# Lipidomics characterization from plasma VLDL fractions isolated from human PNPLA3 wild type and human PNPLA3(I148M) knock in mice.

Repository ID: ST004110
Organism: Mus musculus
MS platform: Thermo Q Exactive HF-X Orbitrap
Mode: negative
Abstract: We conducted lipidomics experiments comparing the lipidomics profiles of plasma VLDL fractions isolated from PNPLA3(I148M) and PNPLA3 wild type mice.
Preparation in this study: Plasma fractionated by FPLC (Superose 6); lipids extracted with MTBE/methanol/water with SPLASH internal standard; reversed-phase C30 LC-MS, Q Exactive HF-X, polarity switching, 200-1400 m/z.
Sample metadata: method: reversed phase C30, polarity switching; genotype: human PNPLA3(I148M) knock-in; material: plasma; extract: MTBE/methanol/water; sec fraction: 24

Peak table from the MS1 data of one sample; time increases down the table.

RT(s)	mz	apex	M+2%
897	483.4428	1.3e5	-
897	248.8270	1.0e5	-
898	818.5925	1.2e5	-
899	924.5957	9.7e4	-
899	331.1129	5.9e4	-
900	880.6096	9.5e4	-
900	500.9065	6.5e4	-
901	642.8073	7.9e4	-
902	264.9343	7.7e4	-
902	534.9320	7.6e4	-
902	509.4939	6.1e4	-
903	666.5110	6.5e4	-
903	313.0464	6.2e4	-
904	709.6473	9.1e4	-
904	582.8821	7.3e4	-
905	232.9319	7.8e4	-
905	390.8713	7.2e4	-
906	350.8676	1.9e5	-
906	498.7854	1.8e5	-
906	562.8742	1.7e5	-
906	352.8542	1.7e5	-
907	315.0819	7.7e4	-
907	701.5851	7.6e4	-
907	399.1504	6.4e4	-
907	527.4670	6.1e4	-
907	225.8970	8.8e4	-
907	239.9028	7.3e4	-
907	231.1101	6.8e4	-
908	457.1669	9.0e4	-
909	840.9458	6.9e4	-
910	259.9359	8.4e4	-
910	640.8102	7.2e4	-
910	249.2137	6.3e4	-
911	212.9107	2.2e5	-
913	288.9365	8.2e4	-
913	358.0866	6.8e4	-
913	301.1153	6.7e4	-
914	790.5984	1.7e5	-
914	642.8073	7.2e4	-
914	203.0601	6.2e4	-
915	248.7303	1.1e5	-
915	467.9483	6.8e4	-
915	399.9601	8.3e4	-
915	231.1102	8.3e4	-
915	762.6034	6.3e4	-
915	743.5951	6.0e4	-
916	868.6090	1.3e5	-
916	472.9361	7.1e4	-
916	278.1110	7.0e4	-
917	514.8937	1.2e5	-
917	770.9618	6.0e4	-
918	248.8956	2.6e5	-
918	602.8535	8.4e4	-
918	386.1300	6.4e4	-
919	249.9639	1.6e5	-
920	249.1181	9.4e4	-
921	509.4941	9.0e4	-
921	219.0984	7.8e4	-
921	228.9053	6.1e4	-
922	262.9896	8.7e4	-
922	260.9161	8.0e4	-
923	362.9416	8.6e4	-
924	235.9192	8.5e4	-
925	304.9145	1.2e5	-
925	227.0280	6.2e4	-
925	203.0598	6.1e4	-
925	248.8267	8.7e4	-
925	232.9318	7.3e4	-
926	249.9638	1.4e5	-
926	414.1247	7.9e4	-
927	248.9493	2.3e5	-
929	840.9451	7.2e4	-
929	357.1529	6.9e4	-
930	840.6133	1.0e5	-
930	455.1517	9.7e4	-
930	640.8097	7.6e4	-
930	315.0819	7.0e4	-
931	325.1845	1.1e5	-
931	455.4115	7.6e4	-
932	260.9159	6.1e4	-
933	500.9064	8.0e4	-
933	278.1110	7.1e4	-
934	249.9637	1.4e5	-
934	218.0780	9.1e4	-
934	582.9088	7.7e4	-
934	311.1692	9.3e4	-
934	247.7943	7.5e4	-
934	719.5868	7.3e4	-
935	259.9360	8.3e4	-
935	756.9453	8.0e4	-
937	701.5847	9.4e4	-
937	840.9469	6.8e4	-
939	248.9493	2.5e5	-
939	300.0815	1.0e5	-
939	793.6302	8.8e4	-
939	372.1270	6.4e4	-
939	301.5257	6.1e4	-
940	249.0097	1.6e5	-
942	248.7300	1.4e5	-
942	726.5460	1.3e5	-
942	313.0467	8.6e4	-
942	523.5094	6.6e4	-
943	248.9375	1.4e5	-
943	249.9639	1.3e5	-
943	249.2138	1.1e5	-
943	355.0872	1.0e5	-
943	499.4359	6.9e4	-
944	358.8994	2.0e5	-
944	225.8970	9.3e4	-
944	258.9166	8.2e4	-
944	816.6135	7.1e4	-
944	239.9028	6.9e4	-
945	236.9297	1.2e5	-
945	248.8297	1.0e5	-
945	390.8711	8.7e4	-
945	237.9310	7.2e4	-
945	247.9834	7.2e4	-
945	315.1034	7.0e4	-
946	249.9638	1.3e5	-
946	365.1353	6.8e4	-
947	685.5898	1.3e5	-
947	900.5962	1.1e5	-
947	616.8703	1.1e5	-
947	858.6235	5.9e4	-
948	344.0909	7.2e4	-
949	582.9090	7.6e4	-
949	329.1586	7.5e4	-
949	253.0893	7.5e4	-
951	923.6477	6.8e4	-
951	634.8816	6.2e4	-
951	244.1066	6.0e4	-
952	249.9637	1.8e5	-
952	455.4112	9.0e4	-
952	250.1608	6.9e4	-
952	534.9317	6.5e4	-
953	756.9456	1.1e5	-
953	552.9427	9.7e4	-
953	249.1171	9.4e4	-
953	245.9890	8.3e4	-
953	455.1517	6.7e4	-
953	576.8827	6.0e4	-
953	507.2077	1.4e5	-
953	690.9553	7.6e4	-
953	231.1102	7.2e4	-
953	236.1057	6.6e4	-
953	219.0984	6.6e4	-
953	386.1298	6.1e4	-
954	288.9365	9.6e4	-
954	499.4358	8.3e4	-
954	472.9362	7.4e4	-
955	413.0905	1.0e5	-
955	458.8949	8.1e4	-
955	216.1179	7.4e4	-
955	331.1127	6.7e4	-
955	427.1563	6.2e4	-
956	357.0645	1.5e5	-
956	770.9615	1.0e5	-
956	311.1693	9.3e4	-
956	357.1529	8.8e4	-
956	500.9068	7.1e4	-
957	640.8104	8.1e4	-
957	292.0903	7.4e4	-
958	728.5612	2.3e5	-
958	562.8744	1.7e5	-
958	232.9320	1.3e5	-
958	317.9654	1.1e5	-
958	238.0078	9.2e4	-
958	259.9359	8.4e4	-
958	840.9459	8.2e4	-
958	209.1542	7.9e4	-
958	227.0281	6.7e4	-
958	231.0484	6.4e4	-
958	466.9445	6.3e4	-
959	260.9160	9.5e4	-
960	346.9974	8.0e4	-
960	427.9715	6.6e4	-
960	301.5247	5.9e4	-
962	203.0600	7.4e4	-
962	471.9432	6.9e4	-
962	249.9638	1.6e5	-
963	610.8425	8.1e4	-
963	248.9283	7.7e4	-
965	218.0781	8.4e4	-
965	273.1204	7.4e4	-
965	264.9343	6.0e4	-
966	239.9028	9.1e4	-
966	315.0818	7.9e4	-
967	554.8739	1.0e5	-
967	325.1844	9.1e4	-
968	236.9296	1.3e5	-
968	203.0206	1.2e5	-
968	609.5585	1.0e5	-
970	224.9562	1.4e5	-
970	677.5460	1.1e5	-
970	709.6474	9.2e4	-
970	536.8636	6.8e4	-
970	560.8761	2.1e5	-
970	249.9637	1.2e5	-
970	231.0483	7.1e4	-
970	514.9213	6.9e4	-
